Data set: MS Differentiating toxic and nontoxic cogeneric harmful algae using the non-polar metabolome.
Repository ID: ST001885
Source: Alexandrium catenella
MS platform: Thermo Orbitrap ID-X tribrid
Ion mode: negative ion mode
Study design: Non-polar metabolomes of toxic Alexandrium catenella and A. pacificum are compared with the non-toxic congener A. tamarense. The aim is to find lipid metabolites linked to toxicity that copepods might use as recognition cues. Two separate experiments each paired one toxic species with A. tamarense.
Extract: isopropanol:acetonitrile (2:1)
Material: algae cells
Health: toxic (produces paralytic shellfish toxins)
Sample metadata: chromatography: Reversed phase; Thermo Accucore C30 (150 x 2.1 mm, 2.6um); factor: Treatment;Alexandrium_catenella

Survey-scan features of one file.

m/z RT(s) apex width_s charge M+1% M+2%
259.002 132 1.6e5 15 - - -
628.368 132 1.4e5 3 - - -
413.339 132 1.4e5 4 - - -
674.412 132 1.3e5 4 - - -
451.002 132 1.3e5 4 - - -
721.177 132 1.2e5 4 - - -
783.454 132 1.2e5 2 - - -
441.265 132 9.7e4 3 - - -
722.179 132 9.2e4 4 - - -
881.547 132 8.9e4 7 - - -
751.347 132 8.7e4 3 - - -
801.443 132 8.7e4 3 - - -
997.494 132 8.6e4 3 - - -
803.426 133 1.9e5 5 - - -
483.300 133 1.6e5 3 - - -
521.361 133 1.4e5 4 - - -
533.043 133 8.6e4 50 - - -
441.301 134 1.6e5 6 1 29 -
365.236 134 1.6e5 3 - - -
855.478 134 1.4e5 3 - - -
818.948 134 1.3e5 6 - - -
1010.532 134 1.3e5 9 - - -
457.318 134 1.0e5 5 - - -
595.021 134 9.9e4 6 - - -
404.302 134 9.8e4 3 - - -
497.328 134 9.1e4 3 - - -
870.473 134 9.0e4 7 - - -
594.349 134 8.8e4 3 - - -
893.494 134 8.8e4 12 - - -
689.411 134 8.7e4 4 - - -
818.543 134 4.5e5 3 1 51 -
747.289 134 4.5e5 3 1 40 -
493.358 134 3.8e5 3 - - -
383.259 134 3.7e5 3 1 29 -
727.226 134 3.3e5 4 1 42 -
1379.811 134 2.7e5 3 1 105 33
429.265 134 2.3e5 3 1 39 -
718.438 134 1.8e5 3 - - -
670.417 134 1.7e5 3 - - -
784.485 134 1.6e5 3 - - -
